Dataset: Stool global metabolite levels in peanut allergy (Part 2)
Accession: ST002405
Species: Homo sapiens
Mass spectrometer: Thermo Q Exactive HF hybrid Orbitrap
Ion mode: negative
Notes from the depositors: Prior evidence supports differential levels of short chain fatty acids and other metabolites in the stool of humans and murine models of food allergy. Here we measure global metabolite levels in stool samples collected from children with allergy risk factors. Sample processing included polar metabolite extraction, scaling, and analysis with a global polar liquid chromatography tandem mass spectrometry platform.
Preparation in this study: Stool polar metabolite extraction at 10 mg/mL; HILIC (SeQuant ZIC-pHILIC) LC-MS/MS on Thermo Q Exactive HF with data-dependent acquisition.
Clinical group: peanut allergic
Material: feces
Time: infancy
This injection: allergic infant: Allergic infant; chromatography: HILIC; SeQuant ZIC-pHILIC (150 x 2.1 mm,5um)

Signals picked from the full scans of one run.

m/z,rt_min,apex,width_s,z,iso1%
91.9979,0.05,5.7e4,10,-,-
207.0504,0.08,9.1e4,8,-,-
83.0240,0.10,1.6e5,7,-,-
101.9821,0.10,6.6e4,6,-,-
135.0656,0.10,5.9e4,8,-,-
181.0713,0.10,4.1e4,8,-,-
161.0450,0.13,3.1e5,9,1,6
90.9703,0.13,2.2e5,5,-,-
164.0710,0.13,2.1e5,7,-,-
162.9593,0.13,1.6e5,11,-,-
179.0553,0.13,1.3e5,5,-,-
80.9641,0.13,1.3e5,5,-,-
152.0824,0.13,1.2e5,12,-,-
128.0709,0.13,8.7e4,5,-,-
113.9882,0.13,7.2e4,7,-,-
136.0399,0.13,6.8e4,9,-,-
86.0237,0.13,6.7e4,22,-,-
108.0446,0.13,6.1e4,5,-,-
233.1042,0.13,5.7e4,12,-,-
113.0349,0.13,5.0e4,13,-,-
148.0428,0.13,4.9e4,9,-,-
139.0508,0.13,4.3e4,5,-,-
163.0610,0.13,4.2e4,13,-,-
142.0504,0.13,4.1e4,14,-,-
125.0348,0.15,3.1e5,11,1,3
98.0238,0.15,2.7e5,31,-,-
96.9687,0.15,1.9e5,134,-,-
171.1385,0.15,1.6e5,22,-,-
281.2483,0.15,1.4e5,14,1,18
165.0402,0.15,1.4e5,14,-,-
93.0003,0.15,1.3e5,14,-,-
146.0242,0.15,1.2e5,6,-,-
199.1701,0.15,1.2e5,11,1,14
85.0284,0.15,1.2e5,16,-,-
71.0127,0.15,1.0e5,11,-,-
233.1545,0.15,1.0e5,13,1,16
80.0107,0.15,1.0e5,8,-,-
279.2328,0.15,9.6e4,12,1,29
129.0914,0.15,9.0e4,16,-,-
74.0237,0.15,7.1e4,14,-,-
85.9986,0.15,5.8e4,6,-,-
126.0553,0.15,5.2e4,6,-,-
163.0603,0.15,4.7e4,16,-,-
137.1038,0.15,4.5e4,9,-,-
112.0397,0.15,4.4e4,17,-,-
165.0553,0.15,4.1e4,11,-,-
199.0757,0.15,4.0e4,11,-,-
227.2012,0.15,3.9e4,23,-,-
110.0240,0.17,5.1e4,12,-,-
149.0603,0.17,4.2e4,16,-,-
171.0194,0.17,3.9e4,9,-,-
128.0712,0.20,7.1e4,9,-,-
131.0707,0.20,6.7e4,12,-,-
117.0549,0.20,6.0e4,9,-,-
84.9897,0.20,4.9e4,17,-,-
199.1698,0.23,9.2e4,37,1,18
122.0241,0.23,6.2e4,9,-,-
74.9897,0.23,5.1e4,100,-,-
100.0396,0.23,4.8e4,12,-,-
89.0085,0.26,1.4e5,18,-,-
89.0387,0.26,1.2e5,8,-,-
146.0242,0.26,5.4e4,11,-,-
102.0552,0.30,2.1e5,9,-,-
116.9278,0.30,8.9e4,8,-,-
103.9981,0.32,4.0e4,18,-,-
126.0554,0.34,4.0e4,20,-,-
128.0346,0.36,4.3e4,12,-,-
89.0389,0.56,4.0e4,19,-,-
115.0755,0.58,1.5e5,131,-,-
125.0349,0.58,6.1e4,9,-,-
135.0445,0.69,4.2e4,62,-,-
125.0349,0.71,4.2e4,13,-,-
115.0392,0.76,4.4e4,50,-,-
102.0551,0.78,6.0e4,46,-,-
114.0552,0.78,5.8e4,28,-,-
89.0384,0.87,4.1e4,11,-,-
174.9854,0.87,4.0e4,60,-,-
101.0234,0.94,4.7e4,17,-,-
109.0399,0.98,4.8e4,33,-,-
125.0348,0.98,4.1e4,8,-,-
83.0240,1.00,5.0e4,75,-,-
114.9355,1.03,4.4e4,25,-,-
80.9641,1.03,4.3e4,147,-,-
91.0389,1.07,5.9e4,76,-,-
89.0383,1.07,4.0e4,9,-,-
103.9980,1.18,6.0e4,73,-,-
114.9354,1.20,4.9e4,20,-,-
129.0550,1.25,4.9e4,115,-,-
109.0400,1.25,4.6e4,15,-,-
95.9792,1.27,3.9e4,10,-,-
114.0551,1.31,4.1e4,29,-,-
123.9014,1.31,4.1e4,15,-,-
105.9351,1.36,4.0e4,41,-,-
105.9350,1.60,4.0e4,41,-,-
93.0335,1.75,3.0e5,157,-,-
220.1784,1.75,1.2e5,158,-,-
95.9791,1.75,3.9e4,27,-,-
101.0234,1.77,4.6e4,29,-,-
172.9574,1.80,4.3e4,124,-,-
90.0267,1.84,4.8e4,98,-,-
334.8960,1.87,9.1e4,150,-,-
114.9354,1.89,5.1e4,12,-,-
93.0003,1.91,4.1e4,89,-,-
156.9425,1.95,4.7e4,17,-,-
74.9897,1.98,5.9e4,60,-,-
109.0398,1.98,4.0e4,9,-,-
115.0392,1.98,3.9e4,65,-,-
114.9354,2.02,5.2e4,12,-,-
169.0977,2.02,4.9e4,156,-,-
105.9350,2.07,4.9e4,25,-,-
111.0191,2.11,9.3e4,51,1,2
400.8677,2.13,9.6e4,147,-,-
80.0107,2.13,8.9e4,84,-,-
156.9425,2.18,3.9e4,12,-,-
93.0179,2.20,4.0e4,19,-,-
91.0386,2.24,4.4e4,7,-,-
123.9013,2.24,4.3e4,17,-,-
162.9595,2.26,1.6e5,149,-,-
222.9145,2.26,4.0e4,141,-,-
228.9316,2.29,2.4e5,138,-,-
184.9675,2.29,1.5e5,121,-,-
272.9216,2.29,6.6e4,142,-,-
114.9353,2.31,4.3e4,5,-,-
93.0178,2.35,4.5e4,31,-,-
92.0206,2.38,6.9e4,107,-,-
122.9667,2.40,2.7e5,134,-,-
294.9035,2.40,1.5e5,142,-,-
156.9426,2.40,5.1e4,27,-,-
95.9791,2.40,4.5e4,50,-,-
114.9354,2.40,4.4e4,8,-,-
166.9568,2.42,2.9e5,145,-,-
90.9703,2.47,2.2e5,127,-,-
114.9355,2.53,5.1e4,5,-,-
116.0709,2.55,1.2e5,36,-,-
93.0003,2.55,4.2e4,47,-,-
103.9979,2.58,7.2e4,75,-,-
96.9687,2.60,1.2e5,28,-,-
80.0106,2.60,8.8e4,53,-,-
91.0388,2.62,4.7e4,31,-,-
114.9353,2.62,4.5e4,18,-,-
821.3979,2.67,1.5e5,7,1,45
465.3044,2.69,1.3e5,11,1,32
300.1401,2.69,6.9e4,12,-,-
308.6398,2.69,4.1e4,6,-,-
237.1242,2.69,4.0e4,165,-,-
279.1167,2.72,1.4e5,16,-,-
293.1325,2.72,5.0e4,12,2,26
281.1322,2.75,1.8e5,16,2,41
123.9012,2.75,6.4e4,16,-,-
325.0806,2.75,6.3e4,6,-,-
294.7105,2.75,4.8e4,14,-,-
293.0964,2.75,4.7e4,9,-,-
295.6174,2.78,2.9e5,13,-,-
269.6283,2.78,2.3e5,16,2,42
481.2995,2.78,2.0e5,20,1,29
183.0105,2.78,1.8e5,8,-,-
288.6378,2.78,1.6e5,16,2,38
387.1849,2.78,1.4e5,16,-,-
287.6165,2.78,1.2e5,13,-,-
286.1064,2.78,1.2e5,10,-,-
327.2329,2.78,1.1e5,11,-,-
315.1271,2.78,9.5e4,16,-,-
325.2911,2.78,7.9e4,14,-,-
559.2949,2.78,6.4e4,14,-,-
286.1244,2.78,6.3e4,11,-,-
301.1298,2.78,6.1e4,11,-,-
294.1223,2.78,5.4e4,11,-,-
300.1315,2.78,5.2e4,11,-,-
165.0402,2.78,5.2e4,19,-,-
421.2269,2.78,5.0e4,15,-,-
278.1089,2.78,4.9e4,8,-,-
381.1361,2.78,4.4e4,7,-,-
311.1253,2.78,4.4e4,14,-,-
303.1271,2.78,4.4e4,11,-,-
265.1480,2.80,2.7e5,11,-,-
308.1377,2.80,1.7e5,16,-,-
316.1346,2.80,1.7e5,11,-,-
305.2488,2.80,1.3e5,15,-,-
301.6452,2.80,1.1e5,15,-,-
299.6464,2.80,8.4e4,19,-,-
543.2998,2.80,7.8e4,11,-,-
309.1454,2.80,7.6e4,14,-,-
395.1513,2.80,6.5e4,12,-,-
553.3206,2.80,6.2e4,10,-,-
527.3045,2.80,6.1e4,12,-,-
337.2054,2.80,5.9e4,8,-,-
509.2579,2.80,5.6e4,23,-,-
309.2797,2.80,5.5e4,13,-,-
290.1278,2.80,5.5e4,8,-,-
279.5963,2.80,5.4e4,10,-,-
557.3158,2.80,5.0e4,15,-,-
302.1375,2.80,4.7e4,14,-,-
282.6541,2.80,4.0e4,16,-,-
267.2329,2.80,3.9e4,15,-,-
303.1092,2.82,2.8e5,11,-,-
323.1685,2.82,2.5e5,15,1,21
294.1037,2.82,2.0e5,16,-,-
359.1533,2.82,1.9e5,11,1,16
819.3818,2.82,1.8e5,16,1,50
293.6123,2.82,1.7e5,13,-,-
301.6091,2.82,1.6e5,13,-,-
317.1428,2.82,1.3e5,16,2,36
289.1201,2.82,1.3e5,11,-,-
337.1843,2.82,1.2e5,11,-,-
495.2785,2.82,1.1e5,15,-,-
303.6149,2.82,1.0e5,18,-,-
307.1298,2.82,1.0e5,19,-,-
101.0599,2.82,8.8e4,9,-,-
499.3101,2.82,8.5e4,15,-,-
96.9687,2.82,8.1e4,44,-,-
90.9702,2.82,7.0e4,23,-,-
590.2458,2.82,6.9e4,13,-,-
295.6131,2.82,6.7e4,18,-,-
329.2485,2.82,6.5e4,11,-,-
268.1588,2.82,6.4e4,11,-,-
307.2648,2.82,6.4e4,13,-,-
248.1437,2.82,5.7e4,6,-,-
323.6400,2.82,5.3e4,13,-,-
316.6146,2.82,4.6e4,13,-,-
447.1348,2.82,4.4e4,8,-,-
497.2945,2.85,2.9e5,18,1,31
299.6298,2.85,2.4e5,16,-,-
514.2922,2.85,1.6e5,20,-,-
267.6145,2.85,1.3e5,14,-,-
292.6223,2.85,1.2e5,18,-,-
315.6064,2.85,1.1e5,13,2,37
293.6302,2.85,1.1e5,18,-,-
311.2704,2.85,1.1e5,9,-,-
374.2446,2.85,1.1e5,16,-,-
280.6175,2.85,9.7e4,13,-,-
321.1743,2.85,8.7e4,15,-,-
308.1289,2.85,6.8e4,13,-,-
276.1479,2.85,6.6e4,13,-,-
262.1047,2.85,6.4e4,13,-,-
266.1088,2.85,6.3e4,10,-,-
555.3359,2.85,6.0e4,20,-,-
252.0933,2.85,5.9e4,11,-,-
249.1861,2.85,5.7e4,15,-,-
512.2776,2.85,5.6e4,13,-,-
535.3102,2.85,5.0e4,14,-,-
421.0603,2.85,4.9e4,6,-,-
267.5779,2.85,4.8e4,6,-,-
303.6063,2.85,4.8e4,11,-,-
254.6061,2.85,4.7e4,11,-,-
246.0935,2.85,4.7e4,5,-,-
301.6360,2.85,4.6e4,9,-,-
287.6302,2.85,4.3e4,16,-,-
327.1635,2.85,3.9e4,9,-,-
335.2224,2.88,2.3e5,18,-,-
267.1513,2.88,2.2e5,16,2,35
280.6122,2.88,2.0e5,18,2,47
295.6088,2.88,1.6e5,19,2,39
399.2211,2.88,1.2e5,13,-,-
351.1644,2.88,1.0e5,21,-,-
369.1738,2.88,1.0e5,13,-,-
343.2281,2.88,7.6e4,14,-,-
326.3065,2.88,6.7e4,16,-,-
266.1433,2.88,5.7e4,17,-,-
274.1411,2.88,5.6e4,13,-,-
623.3807,2.88,5.5e4,18,-,-
245.0852,2.88,5.4e4,13,-,-
302.1470,2.88,5.3e4,13,-,-
525.2530,2.88,4.9e4,16,-,-
441.1956,2.88,4.7e4,7,-,-
310.1447,2.88,4.7e4,16,-,-
327.2543,2.88,4.7e4,11,-,-
277.1649,2.88,4.5e4,11,-,-
209.0849,2.91,2.9e5,11,-,-
281.1221,2.91,2.2e5,16,-,-
249.0966,2.91,1.0e5,17,-,-
251.2018,2.91,1.0e5,14,-,-
337.2384,2.91,9.7e4,14,-,-
277.5988,2.91,8.6e4,13,-,-
280.6041,2.91,6.2e4,16,-,-
305.1760,2.91,5.7e4,13,-,-
285.6230,2.91,5.2e4,8,-,-
293.1760,2.93,2.9e5,14,1,16
657.3316,2.93,2.8e5,19,1,37
225.1860,2.93,2.5e5,15,1,10
309.6245,2.93,2.2e5,16,2,35
248.0798,2.93,2.0e5,18,2,31
246.1275,2.93,2.0e5,23,2,26
249.1148,2.93,1.8e5,17,2,34
303.1097,2.93,1.8e5,15,2,36
398.2091,2.93,1.6e5,14,-,-
277.1454,2.93,1.6e5,18,-,-
328.0542,2.93,1.5e5,15,2,32
214.1119,2.93,1.3e5,14,-,-
96.9580,2.93,1.2e5,7,-,-
527.2686,2.93,1.2e5,16,-,-
293.0126,2.93,1.2e5,10,-,-
335.6539,2.93,1.1e5,27,-,-
358.1728,2.93,1.1e5,17,-,-
359.2231,2.93,1.0e5,13,-,-
269.2123,2.93,9.9e4,14,-,-
285.6144,2.93,9.8e4,16,-,-
278.2207,2.93,8.5e4,14,-,-
273.0803,2.93,8.3e4,9,-,-
269.0777,2.93,7.3e4,18,-,-
278.1359,2.93,7.2e4,14,-,-
401.1996,2.93,6.9e4,13,-,-
123.9013,2.93,6.6e4,35,-,-
213.1857,2.93,6.6e4,10,-,-
425.1641,2.93,6.6e4,13,-,-
426.1958,2.93,6.4e4,10,-,-
361.2384,2.93,6.0e4,13,-,-
481.2631,2.93,6.0e4,17,-,-
291.1603,2.93,6.0e4,8,-,-
285.1436,2.93,5.9e4,14,-,-
569.3155,2.93,5.8e4,15,-,-
337.1572,2.93,5.7e4,23,-,-
308.1454,2.93,5.3e4,15,-,-
291.6595,2.96,2.8e5,15,-,-
327.1542,2.96,2.8e5,20,2,49
241.1806,2.96,2.4e5,12,-,-
223.1705,2.96,2.3e5,13,-,-
277.6254,2.96,2.2e5,14,-,-
275.6459,2.96,1.7e5,14,-,-
511.2733,2.96,1.7e5,21,-,-
197.1545,2.96,1.6e5,15,-,-
284.1537,2.96,1.5e5,22,-,-
319.2278,2.96,1.5e5,25,-,-
343.1588,2.96,1.5e5,17,-,-
298.2753,2.96,1.3e5,15,-,-
282.1385,2.96,1.1e5,16,-,-
348.1773,2.96,8.6e4,15,-,-
300.3466,2.96,8.4e4,14,-,-
309.6433,2.96,8.1e4,19,-,-
543.2634,2.96,8.1e4,7,-,-
307.6440,2.96,7.9e4,13,-,-
355.1669,2.96,7.7e4,12,-,-
440.2108,2.96,7.5e4,8,-,-
257.2501,2.96,7.3e4,10,-,-
351.2173,2.96,7.0e4,14,-,-
352.0855,2.96,6.5e4,8,-,-
350.1749,2.96,6.5e4,17,-,-
255.6304,2.96,6.0e4,9,-,-
276.1566,2.99,1.9e5,21,2,31
297.1185,2.99,1.7e5,14,-,-
311.1859,2.99,1.6e5,12,-,-
315.2536,2.99,1.4e5,14,-,-
283.1464,2.99,1.3e5,24,-,-
307.6272,2.99,1.3e5,18,-,-
226.9203,2.99,1.2e5,17,-,-
199.1190,2.99,1.2e5,12,-,-
515.2688,2.99,1.2e5,15,-,-
317.2121,2.99,1.1e5,10,-,-
225.3081,2.99,1.1e5,14,-,-
265.1083,2.99,1.1e5,17,-,-
261.1333,2.99,1.1e5,13,-,-
467.2474,2.99,1.1e5,14,-,-
301.2174,2.99,1.0e5,12,-,-
442.1901,2.99,1.0e5,17,-,-
290.6515,2.99,1.0e5,14,-,-
328.2708,2.99,9.9e4,22,2,30
267.1966,2.99,9.6e4,12,-,-
235.1700,2.99,9.5e4,23,-,-
241.0720,2.99,9.3e4,17,-,-
88.0393,2.99,8.6e4,31,-,-
325.1405,2.99,8.5e4,23,-,-
571.3322,2.99,8.2e4,14,-,-
326.1463,2.99,8.1e4,12,-,-
267.1335,2.99,7.6e4,15,-,-
404.1865,2.99,7.5e4,19,-,-
248.1250,2.99,7.4e4,18,-,-
292.1516,2.99,7.3e4,30,-,-
234.1178,2.99,7.1e4,13,-,-
274.1120,2.99,7.0e4,15,-,-
135.0443,2.99,6.6e4,15,-,-
314.1221,2.99,6.5e4,8,-,-
341.1702,2.99,6.3e4,13,-,-
415.2158,3.02,2.7e5,14,-,-
383.1534,3.02,2.6e5,14,-,-
515.2321,3.02,2.6e5,15,1,23
313.2385,3.02,2.2e5,17,-,-
106.0402,3.02,2.0e5,20,-,-
267.6044,3.02,1.5e5,13,-,-
185.1541,3.02,1.1e5,12,-,-
298.1248,3.02,1.1e5,19,-,-
239.6214,3.02,1.0e5,15,-,-
253.6153,3.02,7.6e4,14,-,-
246.5907,3.02,6.9e4,13,-,-
280.6222,3.02,6.8e4,12,-,-
96.9569,3.02,6.3e4,19,-,-
299.2936,3.02,6.0e4,8,-,-
351.6659,3.02,5.5e4,15,-,-
286.0907,3.05,2.2e5,14,1,14
213.0861,3.05,2.2e5,12,2,29
243.1961,3.05,2.2e5,12,-,-
275.1489,3.05,1.9e5,28,-,-
296.6167,3.05,1.7e5,12,-,-
385.1675,3.05,1.7e5,22,-,-
283.6437,3.05,1.5e5,27,-,-
545.2798,3.05,1.3e5,22,-,-
250.1118,3.05,1.2e5,9,-,-
343.1672,3.05,1.1e5,19,-,-
325.2018,3.05,9.6e4,17,-,-
349.6646,3.05,8.5e4,12,-,-
316.6328,3.05,7.9e4,24,-,-
470.2581,3.05,6.8e4,12,-,-
